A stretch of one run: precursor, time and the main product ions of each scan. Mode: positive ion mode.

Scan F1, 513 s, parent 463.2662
133.0880; 56
214.2531; 62
240.9178; 77
242.2851; 56
255.9385; 51
256.2028; 79
274.2535; 49
327.9346; 63
328.0031; 59
335.2661; 51
410.1593; 83
412.3792; 61
425.7130; 54
444.6941; 65
461.2797; 100
461.3620; 69

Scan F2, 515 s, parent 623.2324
226.9485; 32
474.2387; 24
478.2237; 30
491.2057; 38
491.2325; 36
492.2113; 32
501.2294; 63
503.2182; 22
504.2162; 22
519.2360; 78
520.2389; 33
536.2432; 100
537.2405; 40
578.2506; 22
605.2255; 42
619.8630; 29
621.4230; 30
621.5200; 32

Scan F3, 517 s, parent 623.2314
164.9286; 40
307.0852; 23
409.2689; 24
432.2255; 28
476.2667; 23
486.1989; 23
488.2372; 30
491.2182; 29
501.2250; 83
504.2144; 35
519.2399; 100
520.2399; 49
528.6994; 26
536.2418; 66
537.2450; 39
575.2646; 24
621.4211; 24
621.5076; 26

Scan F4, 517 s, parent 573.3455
177.1119; 41
191.1524; 54
225.1253; 48
260.1166; 45
298.1669; 49
309.1603; 100
364.2921; 78
430.9273; 45
439.1754; 44
463.2317; 42
486.7696; 44
487.7668; 45
488.3808; 47
494.7672; 42
501.2679; 52
501.7926; 58
540.3609; 44
571.7139; 49

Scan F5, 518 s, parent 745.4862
170.0487; 58
204.1475; 65
226.9475; 100
261.1709; 62
313.2721; 69
358.1952; 62
419.0262; 59
469.9326; 74
539.3008; 65
540.9011; 58
542.9721; 69
607.3975; 61
679.3030; 80
718.7581; 74
741.4391; 62
742.4431; 69
742.4885; 93
743.3867; 76

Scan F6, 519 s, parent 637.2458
180.8878; 11
244.1415; 10
270.1561; 11
311.2570; 9
400.8661; 10
491.1888; 10
491.2471; 53
492.2433; 13
493.2420; 12
501.2270; 10
505.2648; 22
535.2392; 10
550.2573; 100
551.2677; 38
552.2593; 16
563.2230; 15
578.2529; 10
635.4237; 13

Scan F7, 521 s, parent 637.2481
491.2436; 36
492.2488; 15
501.2280; 15
502.2318; 4
535.2360; 8
536.2376; 4
550.2584; 100
551.2613; 34
552.2662; 8
563.2283; 16
564.2328; 8

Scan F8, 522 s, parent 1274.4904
637.2662; 100
638.2697; 45
639.2712; 11

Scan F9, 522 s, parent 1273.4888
550.2586; 5
637.2667; 100
638.2699; 49
639.2718; 11

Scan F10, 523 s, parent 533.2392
127.0374; 7
141.0466; 7
243.1189; 6
257.1354; 6
261.9110; 7
269.2896; 7
287.1398; 7
315.1804; 7
347.2103; 6
361.1842; 7
363.1537; 7
372.3246; 7
419.2344; 7
496.3271; 6
501.2315; 7
530.3348; 9
531.3090; 100
531.3915; 7

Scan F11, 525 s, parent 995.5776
129.9883; 56
167.0770; 76
175.0941; 68
177.1145; 59
180.0854; 55
210.1046; 59
243.1283; 58
301.2109; 87
419.2362; 62
466.5318; 68
553.2590; 69
581.4362; 56
584.2687; 69
751.8417; 63
797.4744; 60
990.6529; 60
991.6593; 70
993.6352; 100

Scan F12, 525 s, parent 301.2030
98.1113; 32
145.1004; 25
159.1422; 55
161.1343; 35
173.0382; 24
184.8888; 30
235.1056; 28
237.0811; 31
239.2336; 72
240.2420; 52
250.1890; 25
251.1156; 27
257.2483; 54
258.2505; 100
259.2635; 30
260.1006; 25
276.2638; 42
299.2883; 29

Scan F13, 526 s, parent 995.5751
119.0838; 46
141.1529; 48
184.8870; 58
287.1432; 48
301.2174; 58
302.1805; 74
324.2292; 46
339.2167; 60
375.2100; 46
419.2333; 48
437.1841; 60
467.5396; 46
553.2731; 46
567.3207; 51
579.4634; 58
991.6533; 63
992.4579; 51
992.6654; 100

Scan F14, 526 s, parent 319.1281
209.1119; 13
229.1324; 9
236.0946; 10
237.1069; 11
243.1021; 9
246.1230; 10
251.1187; 100
252.1202; 9
258.1218; 14
267.1313; 17
268.1275; 9
273.1133; 12
274.1390; 23
289.1316; 9
303.1173; 12
304.1279; 9
313.2059; 15
314.2093; 9

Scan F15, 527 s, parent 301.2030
95.1047; 22
136.0522; 33
155.1231; 33
184.8882; 22
187.1669; 24
215.8522; 22
239.2337; 23
240.2462; 50
255.1301; 22
257.1877; 26
257.2479; 92
258.2510; 100
259.2529; 24
259.2921; 27
271.2065; 23
276.2625; 24
283.1698; 25
299.1263; 22

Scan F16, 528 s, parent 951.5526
134.0952; 82
143.0909; 70
185.0787; 86
360.8957; 67
373.0994; 67
437.1808; 68
451.2216; 77
491.2353; 71
503.2395; 77
507.2723; 67
606.2576; 70
700.3071; 70
750.3236; 67
947.5479; 70
947.6186; 86
948.7057; 79
949.4387; 100
949.6718; 70

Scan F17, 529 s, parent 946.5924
158.9561; 58
163.0723; 45
197.0940; 46
226.9509; 100
249.1852; 54
265.9646; 46
323.2285; 48
324.2317; 45
325.2541; 45
331.1816; 58
349.0435; 77
387.9326; 65
389.1762; 58
393.2859; 49
499.2739; 49
522.6021; 51
839.3793; 47
881.5730; 47

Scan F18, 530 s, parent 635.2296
226.9497; 57
281.9996; 28
301.2074; 28
373.2319; 34
430.9234; 49
489.2211; 32
499.2073; 63
500.2149; 79
501.2248; 59
502.2079; 31
504.2527; 32
533.2297; 28
534.2277; 31
548.2406; 100
549.2372; 29
550.2511; 48
633.2303; 40
633.3978; 36

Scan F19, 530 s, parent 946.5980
198.0426; 50
200.9548; 59
209.0944; 58
253.1534; 63
261.2249; 51
303.2328; 85
311.2631; 65
323.2339; 100
369.2045; 63
391.1935; 54
430.9103; 49
431.1665; 56
507.3112; 60
557.5031; 62
560.8633; 59
632.4425; 55
686.0925; 54
943.9919; 56

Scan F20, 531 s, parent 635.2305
158.9624; 52
287.1668; 34
362.9241; 70
430.9087; 96
473.2232; 39
489.2239; 46
499.2078; 74
500.2198; 100
501.2213; 68
503.2463; 45
504.2564; 41
533.2065; 73
548.2394; 77
549.2423; 53
550.2444; 80
578.5247; 49
633.2274; 72
633.4133; 39

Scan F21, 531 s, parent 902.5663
133.0853; 54
177.1104; 53
226.9489; 100
231.1008; 55
294.9446; 53
323.2382; 67
327.1744; 77
342.2733; 57
345.1956; 56
353.8761; 49
355.2251; 48
362.9377; 48
368.2938; 52
375.8039; 52
556.2357; 49
566.8907; 60
579.4586; 59
764.9517; 49

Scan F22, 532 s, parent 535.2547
297.1198; 7
433.1941; 9
434.2458; 12
435.2554; 11
436.2459; 9
447.2188; 10
448.2811; 11
461.2408; 10
462.2296; 11
462.2729; 10
475.2294; 13
497.3916; 7
505.2601; 9
507.2743; 29
508.2750; 15
519.2377; 7
520.2651; 8
533.2540; 100

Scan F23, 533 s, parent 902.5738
105.0730; 64
119.0577; 76
133.0892; 62
153.0555; 51
158.9641; 100
224.1202; 59
258.1465; 50
285.2478; 62
323.2553; 77
376.8271; 65
400.2841; 70
436.1321; 59
462.3286; 55
553.2519; 52
591.2797; 49
775.2743; 55
839.2433; 67
898.5567; 48

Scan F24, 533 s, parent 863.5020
203.1447; 55
226.9503; 44
230.1126; 51
267.1384; 51
287.1467; 47
398.9155; 43
405.8659; 43
456.2847; 53
492.1105; 46
513.2958; 44
539.2771; 51
611.7306; 44
665.4771; 45
728.5009; 49
763.4370; 75
846.5120; 66
860.5375; 100
861.5306; 57

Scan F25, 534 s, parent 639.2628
95.0505; 14
158.9617; 18
289.2620; 13
401.9386; 13
480.2554; 21
492.2329; 18
503.2460; 24
504.2600; 13
537.2535; 13
547.2539; 12
550.2604; 25
563.2216; 18
564.2327; 13
565.2446; 100
566.2448; 38
567.2567; 22
637.2684; 25
637.4446; 13

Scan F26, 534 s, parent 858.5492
133.0859; 27
155.0689; 29
195.0021; 50
197.0920; 30
200.0986; 40
221.0237; 27
243.9455; 29
248.2258; 30
273.1870; 28
302.2014; 35
306.1691; 28
323.2366; 100
553.2646; 28
602.2045; 26
658.4117; 28
736.5922; 28
742.9308; 32
854.5807; 33

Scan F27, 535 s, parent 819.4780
213.1169; 51
214.1192; 43
226.9559; 45
301.1955; 54
302.9908; 41
404.2599; 47
431.9362; 45
526.8207; 42
534.8818; 50
544.3870; 43
571.7667; 41
572.7141; 44
609.5816; 42
754.5569; 50
795.4643; 52
815.5142; 53
816.5110; 100
817.5113; 44

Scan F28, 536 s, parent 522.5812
137.0012; 81
182.9653; 98
194.9998; 79
206.0855; 75
273.1769; 92
320.8732; 83
343.8733; 100
351.1523; 85
371.3459; 73
386.8332; 79
404.4159; 79
476.2019; 79
503.2992; 85
505.0554; 85
506.2413; 79
519.3376; 73
520.5675; 94
520.8354; 77

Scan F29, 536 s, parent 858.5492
184.0765; 88
223.1114; 79
226.9518; 74
245.9263; 78
265.9655; 72
279.1299; 81
305.9043; 74
332.0235; 78
338.2829; 91
390.1243; 88
431.3532; 84
437.1719; 83
507.8860; 83
522.6629; 79
535.2915; 76
566.8803; 100
582.0440; 76
730.5222; 74

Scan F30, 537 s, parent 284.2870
97.1026; 77
102.0958; 98
113.1439; 93
113.9391; 79
116.1142; 61
127.1204; 84
135.1185; 68
149.1317; 77
164.1497; 72
200.2026; 86
217.0853; 70
223.2124; 67
227.1063; 100
230.8227; 61
243.8831; 79
248.2507; 77
262.0817; 86
282.2829; 75

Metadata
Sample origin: Cyanobacteria
MS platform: maXis
Preparation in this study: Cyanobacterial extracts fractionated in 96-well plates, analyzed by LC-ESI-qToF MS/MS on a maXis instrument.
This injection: method: LC-ESI-qToF MS/MS, maXis
Title: Cyanobacteria
